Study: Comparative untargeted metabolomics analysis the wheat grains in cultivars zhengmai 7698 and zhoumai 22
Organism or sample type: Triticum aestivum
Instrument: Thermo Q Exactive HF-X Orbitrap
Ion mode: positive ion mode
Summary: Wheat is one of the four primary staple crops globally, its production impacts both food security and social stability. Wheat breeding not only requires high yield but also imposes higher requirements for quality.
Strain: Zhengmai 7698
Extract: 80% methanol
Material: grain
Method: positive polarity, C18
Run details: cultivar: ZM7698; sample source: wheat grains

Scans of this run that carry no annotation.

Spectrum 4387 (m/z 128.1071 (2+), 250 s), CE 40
216.4117, 100.0; 124.1168, 12.6; 96.9375, 12.7; 86.0599, 16.5; 62.3750, 24.3; 56.3711, 14.7

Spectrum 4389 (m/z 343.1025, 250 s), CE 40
300.9534, 18.5; 287.8634, 8.7; 214.8072, 49.1; 214.7803, 46.4; 211.0269, 6.6; 181.0494, 100.0; 171.0665, 8.5; 147.8101, 7.2; 140.0466, 8.4; 124.9091, 6.6

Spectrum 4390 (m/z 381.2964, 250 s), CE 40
381.2976, 63.7; 322.2926, 20.3; 300.9781, 100.0; 299.8136, 26.6; 192.2430, 23.2

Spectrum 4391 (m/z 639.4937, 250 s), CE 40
639.4949, 100.0; 617.2921, 19.5; 558.1635, 20.5; 426.2762, 20.8; 300.9541, 63.1; 249.7443, 17.4; 203.7912, 22.0; 183.1939, 17.6; 162.8901, 17.2

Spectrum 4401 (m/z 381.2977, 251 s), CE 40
381.2951, 35.5; 300.9823, 16.2; 300.9487, 23.6; 281.1176, 12.2; 215.9167, 100.0; 100.9240, 11.7; 90.9955, 10.1

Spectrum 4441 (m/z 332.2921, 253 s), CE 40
332.2935, 25.5; 303.8619, 11.3; 300.9821, 12.4; 300.9510, 15.4; 291.8971, 8.3; 256.9686, 10.2; 215.8344, 100.0; 137.1284, 9.3; 126.8345, 10.2

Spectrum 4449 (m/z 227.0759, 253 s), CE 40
219.9330, 15.4; 213.9230, 13.1; 203.9387, 10.8; 201.9228, 50.8; 185.0291, 13.7; 183.9122, 100.0; 168.9249, 9.1; 144.9978, 17.6; 130.9819, 12.1; 55.9352, 31.7

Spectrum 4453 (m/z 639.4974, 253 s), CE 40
639.4952, 100.0; 548.7946, 22.0; 300.9424, 33.8; 289.1532, 25.1; 65.8925, 24.1

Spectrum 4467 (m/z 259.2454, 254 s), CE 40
245.2298, 100.0; 227.9388, 45.0; 202.9117, 55.1; 183.9125, 61.1; 93.0370, 37.4; 91.0577, 45.7; 77.0423, 47.6; 75.0266, 40.3; 73.0474, 36.7; 59.0318, 54.8

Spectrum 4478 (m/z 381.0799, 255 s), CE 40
381.0797, 100.0; 323.7940, 27.9; 322.3139, 29.9; 300.9796, 28.2; 220.0828, 25.5; 151.1005, 27.6; 59.0682, 22.9

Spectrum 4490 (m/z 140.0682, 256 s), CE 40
130.9815, 34.4; 127.0170, 30.9; 125.0232, 100.0; 68.0615, 24.0; 63.9718, 23.8; 53.9181, 27.2

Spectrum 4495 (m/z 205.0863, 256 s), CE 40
191.9724, 2.1; 190.9961, 2.8; 177.9567, 2.7; 159.0806, 2.4; 146.0601, 2.4; 108.0809, 2.8; 58.0658, 100.0
